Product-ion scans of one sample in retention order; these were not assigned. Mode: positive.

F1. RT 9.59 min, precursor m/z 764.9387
peaks = [(159.0770, 5), (184.0724, 6), (215.1023, 11), (215.1257, 6), (243.1343, 5), (283.1637, 5), (311.1600, 12), (353.2067, 5), (381.2012, 100), (509.1123, 100)]

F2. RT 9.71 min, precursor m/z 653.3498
peaks = [(184.0721, 6), (203.1263, 6), (211.0928, 8), (225.1083, 42), (227.1268, 6), (429.2421, 4), (443.2616, 6), (451.2274, 100), (465.2431, 61), (653.3406, 86)]

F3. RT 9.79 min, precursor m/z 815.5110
peaks = [(815.5073, 100), (815.6376, 4), (815.6981, 4)]

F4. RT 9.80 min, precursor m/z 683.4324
peaks = [(199.0921, 1), (683.4298, 100)]

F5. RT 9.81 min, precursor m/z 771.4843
peaks = [(771.4818, 100), (771.6039, 4), (771.6561, 3)]

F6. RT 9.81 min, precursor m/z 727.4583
peaks = [(727.4556, 100)]

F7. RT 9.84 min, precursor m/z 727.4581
peaks = [(727.4558, 100)]

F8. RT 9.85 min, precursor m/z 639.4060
peaks = [(639.4043, 100)]

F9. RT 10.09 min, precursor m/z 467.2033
peaks = [(198.9637, 48), (242.9534, 35), (311.0883, 56), (312.0916, 7), (355.0779, 100), (356.0811, 14), (357.0754, 4), (467.2024, 96)]

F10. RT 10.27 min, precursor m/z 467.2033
peaks = [(198.9638, 48), (242.9534, 34), (311.0885, 56), (312.0916, 7), (355.0780, 100), (356.0812, 14), (357.0760, 4), (467.2027, 94)]

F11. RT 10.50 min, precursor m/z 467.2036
peaks = [(198.9637, 47), (242.9532, 34), (311.0882, 55), (312.0914, 7), (355.0777, 100), (356.0809, 14), (357.0756, 4), (467.2023, 95)]

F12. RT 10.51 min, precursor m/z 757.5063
peaks = [(202.9610, 37), (235.1291, 17), (353.2826, 50), (354.2852, 17), (435.2875, 100), (436.2903, 42), (515.2437, 36), (516.2465, 17), (533.2543, 21), (645.3788, 20)]

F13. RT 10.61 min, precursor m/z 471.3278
peaks = [(471.3254, 100)]

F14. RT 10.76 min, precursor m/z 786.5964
peaks = [(147.1154, 1), (524.3640, 1), (525.3635, 1), (542.3749, 2), (543.3790, 1), (580.4280, 1), (581.4229, 1), (786.5925, 100)]

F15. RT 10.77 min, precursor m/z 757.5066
peaks = [(202.9609, 43), (235.1290, 23), (353.2822, 54), (354.2847, 20), (435.2871, 100), (436.2896, 50), (515.2429, 40), (516.2450, 22), (533.2537, 24), (645.3782, 20)]

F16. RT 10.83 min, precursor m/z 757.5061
peaks = [(202.9607, 33), (235.1290, 19), (353.2824, 54), (407.2928, 11), (435.2871, 100), (436.2896, 23), (515.2435, 42), (533.2544, 24), (645.3780, 26), (757.5024, 19)]

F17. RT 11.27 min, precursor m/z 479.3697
peaks = [(89.0586, 2), (100.9232, 2), (133.0846, 2), (183.0617, 53), (399.3000, 2), (451.1606, 2), (474.1727, 2), (479.3712, 100)]

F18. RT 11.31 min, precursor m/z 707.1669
peaks = [(197.0782, 13), (211.0932, 23), (355.2798, 15), (356.2829, 22), (400.3110, 17), (423.1963, 42), (505.3457, 12), (519.3624, 75), (533.3784, 42), (707.1711, 100)]

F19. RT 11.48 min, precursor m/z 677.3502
peaks = [(225.1092, 1), (335.2537, 1), (341.2649, 1), (367.2072, 2), (385.2906, 1), (421.2218, 1), (557.4005, 3), (558.4020, 1), (677.3482, 100)]

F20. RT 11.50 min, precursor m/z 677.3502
peaks = [(279.0609, 1), (323.2544, 1), (341.2639, 4), (385.2898, 6), (421.2281, 1), (489.3523, 2), (505.3439, 1), (557.3997, 2), (609.3898, 1), (677.3489, 100)]

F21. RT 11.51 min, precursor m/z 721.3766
peaks = [(316.8101, 2), (323.0844, 2), (385.2918, 4), (397.2732, 4), (429.3188, 2), (448.5028, 2), (519.3593, 1), (593.3448, 4), (601.4237, 2), (721.3743, 100)]

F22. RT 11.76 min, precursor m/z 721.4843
peaks = [(211.2045, 4), (285.2404, 13), (309.2415, 3), (397.2721, 40), (467.2588, 13), (469.2743, 82), (470.2745, 4), (493.2745, 32), (495.2878, 5), (721.4751, 100)]

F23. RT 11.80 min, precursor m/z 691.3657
peaks = [(272.1833, 1), (468.4013, 1), (571.4149, 3), (572.4163, 1), (691.3631, 100)]

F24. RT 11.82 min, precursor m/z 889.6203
peaks = [(75.8793, 1), (75.9335, 1), (171.0161, 1), (171.9260, 1), (326.8900, 1), (385.1755, 1), (385.6535, 1), (680.0629, 1), (703.8684, 1), (889.6152, 100)]

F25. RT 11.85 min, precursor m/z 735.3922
peaks = [(67.0645, 2), (80.0698, 1), (281.1339, 1), (283.2615, 3), (287.2074, 1), (401.3279, 1), (657.1320, 1), (690.0588, 2), (714.5335, 1), (735.3890, 100)]

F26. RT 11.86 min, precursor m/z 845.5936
peaks = [(273.1461, 1), (471.4119, 1), (837.5728, 1), (845.5895, 100)]

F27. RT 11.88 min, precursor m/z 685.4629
peaks = [(195.1342, 4), (213.1446, 5), (373.1609, 2), (513.3158, 11), (514.3170, 2), (527.2933, 1), (545.3051, 8), (546.3108, 2), (551.7902, 1), (685.4602, 100)]

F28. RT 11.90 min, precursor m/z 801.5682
peaks = [(441.2237, 2), (801.5641, 100)]

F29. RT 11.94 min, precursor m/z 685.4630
peaks = [(195.1344, 4), (213.1448, 7), (233.0347, 1), (269.2209, 1), (513.3156, 15), (527.2934, 2), (545.3029, 10), (636.3903, 1), (641.3345, 1), (685.4590, 100)]

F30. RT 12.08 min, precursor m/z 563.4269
peaks = [(311.1447, 13), (312.1482, 2), (563.4248, 100)]

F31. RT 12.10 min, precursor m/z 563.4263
peaks = [(311.1448, 12), (312.1481, 2), (563.4250, 100)]

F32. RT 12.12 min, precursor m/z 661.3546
peaks = [(355.2795, 2), (405.2203, 2), (435.2786, 2), (479.2709, 4), (489.3530, 3), (493.2455, 5), (541.4057, 3), (549.3080, 14), (605.3716, 8), (661.3526, 100)]

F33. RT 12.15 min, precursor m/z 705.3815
peaks = [(63.9403, 4), (355.2798, 6), (385.1774, 6), (443.3269, 8), (445.2488, 3), (447.8549, 4), (523.2939, 20), (579.8139, 4), (614.9421, 4), (705.3791, 100)]

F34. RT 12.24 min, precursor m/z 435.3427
peaks = [(66.0554, 6), (103.0765, 5), (167.8363, 5), (183.0611, 14), (321.1412, 21), (325.8332, 5), (355.2787, 10), (407.0302, 5), (432.9868, 5), (435.3425, 100)]

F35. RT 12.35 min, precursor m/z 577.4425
peaks = [(325.1599, 14), (326.1634, 2), (577.4396, 100)]

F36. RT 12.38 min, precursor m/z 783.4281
peaks = [(270.9844, 10), (273.1787, 9), (329.0263, 5), (555.2177, 100), (556.2211, 22), (783.4249, 49)]

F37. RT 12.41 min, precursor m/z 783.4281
peaks = [(270.9843, 11), (273.1786, 9), (329.0260, 5), (555.2175, 100), (556.2208, 24), (557.2190, 4), (783.4247, 47)]

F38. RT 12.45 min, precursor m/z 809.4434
peaks = [(270.9844, 16), (273.1783, 7), (288.9941, 3), (299.1935, 9), (329.0266, 10), (555.2175, 100), (556.2199, 13), (581.2327, 49), (582.2386, 7), (809.4396, 67)]

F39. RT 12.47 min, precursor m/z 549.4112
peaks = [(297.1292, 12), (298.1320, 1), (549.4090, 100)]

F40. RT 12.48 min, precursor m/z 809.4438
peaks = [(270.9844, 18), (273.1783, 6), (299.1935, 10), (329.0260, 9), (555.2172, 100), (556.2206, 19), (581.2327, 51), (582.2364, 11), (809.4396, 64)]

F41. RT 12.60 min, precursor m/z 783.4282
peaks = [(270.9842, 11), (273.1784, 9), (329.0255, 5), (555.2171, 100), (556.2203, 24), (783.4243, 48)]

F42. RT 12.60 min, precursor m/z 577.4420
peaks = [(297.1291, 12), (383.2418, 1), (405.2222, 3), (425.3184, 1), (447.3025, 1), (519.2505, 1), (577.4405, 100)]

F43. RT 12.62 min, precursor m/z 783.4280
peaks = [(270.9844, 11), (273.1784, 9), (329.0258, 5), (555.2178, 100), (556.2211, 23), (783.4250, 47)]

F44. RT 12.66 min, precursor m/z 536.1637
peaks = [(91.0564, 6), (149.0437, 16), (167.0542, 29), (223.0621, 7), (239.0933, 9), (281.0488, 15), (299.0596, 100), (344.9740, 18), (359.0258, 13), (415.0335, 17)]

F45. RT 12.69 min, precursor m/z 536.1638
peaks = [(91.0570, 4), (149.0434, 12), (167.0544, 27), (223.0620, 6), (239.0942, 9), (281.0495, 13), (299.0596, 100), (344.9732, 15), (359.0253, 12), (415.0344, 17)]

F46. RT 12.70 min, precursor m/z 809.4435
peaks = [(230.9930, 4), (270.9842, 18), (273.1783, 7), (299.1925, 10), (329.0246, 9), (555.2169, 100), (556.2238, 8), (581.2324, 60), (582.2357, 5), (809.4390, 78)]

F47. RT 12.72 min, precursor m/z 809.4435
peaks = [(270.9842, 12), (273.1781, 7), (299.1930, 9), (329.0242, 7), (555.2173, 100), (555.2891, 3), (556.2132, 3), (581.2329, 54), (809.4400, 82)]

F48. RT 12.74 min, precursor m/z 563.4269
peaks = [(311.1447, 13), (312.1482, 2), (563.4248, 100)]

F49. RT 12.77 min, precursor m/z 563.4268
peaks = [(311.1446, 12), (312.1483, 1), (563.4247, 100)]

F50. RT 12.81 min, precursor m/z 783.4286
peaks = [(270.9840, 11), (273.1783, 8), (329.0256, 5), (555.2170, 100), (556.2209, 9), (783.4235, 49)]

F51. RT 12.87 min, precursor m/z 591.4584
peaks = [(311.1445, 14), (312.1470, 2), (591.4557, 100)]

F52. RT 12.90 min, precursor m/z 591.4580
peaks = [(311.1445, 14), (312.1474, 2), (591.4557, 100)]

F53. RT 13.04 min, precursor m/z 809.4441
peaks = [(270.9845, 18), (273.1786, 9), (288.9956, 4), (299.1940, 11), (329.0262, 9), (555.2176, 100), (556.2202, 5), (581.2330, 85), (582.2363, 5), (809.4393, 77)]

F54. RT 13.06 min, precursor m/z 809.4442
peaks = [(270.9845, 20), (273.1797, 10), (288.9952, 3), (299.1939, 11), (329.0269, 8), (555.2177, 100), (556.2148, 5), (581.2328, 85), (582.2334, 7), (809.4397, 81)]

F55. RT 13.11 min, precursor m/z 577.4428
peaks = [(325.1607, 14), (326.1640, 2), (577.4410, 100)]

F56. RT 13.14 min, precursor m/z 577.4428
peaks = [(297.1303, 1), (325.1603, 11), (326.1638, 2), (334.2335, 6), (335.2371, 5), (336.2379, 1), (405.2231, 1), (577.4444, 100)]

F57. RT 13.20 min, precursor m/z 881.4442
peaks = [(270.9844, 29), (288.9938, 5), (321.1783, 14), (323.1940, 15), (329.0251, 15), (603.2172, 100), (604.2195, 13), (605.2330, 68), (606.2324, 8), (881.4392, 78)]

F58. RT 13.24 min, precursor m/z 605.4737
peaks = [(325.1600, 16), (326.1638, 2), (329.0264, 1), (605.4726, 100)]

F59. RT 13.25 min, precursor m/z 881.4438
peaks = [(197.0976, 4), (270.9848, 27), (321.1782, 12), (323.1950, 17), (329.0258, 18), (603.2166, 100), (605.2321, 74), (742.1086, 3), (881.4406, 69)]

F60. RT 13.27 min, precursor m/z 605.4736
peaks = [(127.1174, 1), (270.9855, 1), (325.1601, 14), (326.1656, 1), (329.0256, 1), (449.3560, 1), (605.4742, 100)]

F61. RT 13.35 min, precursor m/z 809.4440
peaks = [(153.1279, 4), (201.9918, 4), (270.9847, 20), (273.1806, 11), (299.1946, 12), (329.0262, 13), (542.2198, 4), (555.2174, 100), (581.2335, 84), (583.4215, 4)]

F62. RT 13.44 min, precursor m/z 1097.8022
peaks = [(158.0816, 4), (185.0183, 5), (199.8927, 4), (255.7838, 4), (279.9236, 4), (283.2629, 4), (499.7314, 4), (576.9485, 4), (1033.5253, 4), (1097.7977, 100)]

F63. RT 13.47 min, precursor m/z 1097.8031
peaks = [(168.0024, 6), (194.8203, 6), (270.8726, 6), (373.2510, 6), (588.6229, 6), (646.5204, 6), (830.4663, 6), (918.3639, 7), (1076.7172, 9), (1097.7990, 100)]

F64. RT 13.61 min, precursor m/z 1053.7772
peaks = [(153.1796, 2), (160.1720, 2), (183.9228, 3), (197.8280, 2), (287.7829, 2), (300.3519, 2), (390.2190, 3), (525.7535, 3), (1034.2117, 2), (1053.7708, 100)]

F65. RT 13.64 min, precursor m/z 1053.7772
peaks = [(125.8684, 2), (189.9882, 2), (324.0611, 2), (478.3522, 3), (513.9841, 2), (604.5599, 2), (723.8029, 2), (743.5654, 3), (933.3161, 2), (1053.7721, 100)]

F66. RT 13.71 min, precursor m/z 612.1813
peaks = [(91.0566, 35), (167.0543, 22), (239.0934, 41), (285.0078, 30), (287.0058, 22), (299.0596, 32), (301.0573, 29), (355.0676, 61), (356.0681, 38), (357.0655, 100)]

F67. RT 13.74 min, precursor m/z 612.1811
peaks = [(91.0566, 31), (167.0544, 19), (239.0935, 41), (285.0076, 25), (287.0059, 22), (299.0599, 30), (301.0574, 23), (355.0677, 55), (356.0683, 35), (357.0656, 100)]

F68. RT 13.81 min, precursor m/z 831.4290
peaks = [(270.9841, 23), (273.1786, 9), (288.9924, 3), (321.1783, 13), (329.0258, 14), (555.2175, 100), (556.2210, 15), (603.2174, 65), (604.2178, 10), (831.4242, 71)]

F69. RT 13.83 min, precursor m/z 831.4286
peaks = [(270.9841, 22), (273.1780, 9), (321.1780, 11), (329.0259, 12), (355.0677, 9), (555.2172, 100), (556.2203, 21), (603.2171, 58), (604.2205, 16), (831.4243, 63)]

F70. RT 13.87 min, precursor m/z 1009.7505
peaks = [(54.9275, 1), (114.8920, 1), (140.1456, 1), (149.9878, 1), (443.8070, 1), (467.8997, 2), (506.9332, 1), (915.3442, 1), (994.9450, 1), (1009.7453, 100)]

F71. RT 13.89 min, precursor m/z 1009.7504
peaks = [(88.9137, 2), (133.9050, 2), (310.2780, 2), (451.5459, 2), (457.6852, 1), (478.3338, 2), (564.3669, 2), (890.7227, 2), (962.6433, 1), (1009.7441, 100)]

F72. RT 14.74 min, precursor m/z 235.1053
peaks = [(111.0527, 18), (151.0379, 50), (175.0740, 4), (189.0896, 3), (189.1269, 5), (193.1208, 3), (207.0526, 5), (207.0996, 3), (217.1185, 5), (235.1042, 100)]

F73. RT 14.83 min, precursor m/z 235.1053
peaks = [(111.0528, 16), (151.0379, 50), (175.0747, 4), (175.1117, 4), (189.0905, 4), (189.1261, 4), (207.0530, 4), (217.0827, 4), (217.1206, 6), (235.1051, 100)]

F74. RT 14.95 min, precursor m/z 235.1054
peaks = [(111.0527, 16), (151.0380, 45), (175.0748, 3), (175.1112, 3), (189.0904, 3), (189.1269, 4), (207.0518, 5), (217.0853, 3), (217.1213, 3), (235.1052, 100)]

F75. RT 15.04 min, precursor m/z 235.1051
peaks = [(111.0527, 17), (151.0379, 47), (161.0954, 3), (175.0739, 4), (179.1062, 2), (189.0904, 2), (189.1267, 3), (217.0838, 4), (217.1203, 5), (235.1053, 100)]

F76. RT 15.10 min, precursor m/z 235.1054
peaks = [(111.0526, 16), (151.0378, 46), (175.0735, 4), (175.1100, 4), (189.0892, 4), (189.1253, 4), (193.1199, 4), (217.0833, 4), (217.1206, 4), (235.1038, 100)]

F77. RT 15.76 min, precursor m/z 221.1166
peaks = [(161.0954, 9), (165.0532, 28), (175.0749, 8), (175.1104, 8), (179.1054, 26), (193.0849, 7), (193.1210, 7), (203.0694, 8), (203.1049, 12), (221.1139, 100)]

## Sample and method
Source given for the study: environmental samples
MS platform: LTQ Orbitrap Elite
Study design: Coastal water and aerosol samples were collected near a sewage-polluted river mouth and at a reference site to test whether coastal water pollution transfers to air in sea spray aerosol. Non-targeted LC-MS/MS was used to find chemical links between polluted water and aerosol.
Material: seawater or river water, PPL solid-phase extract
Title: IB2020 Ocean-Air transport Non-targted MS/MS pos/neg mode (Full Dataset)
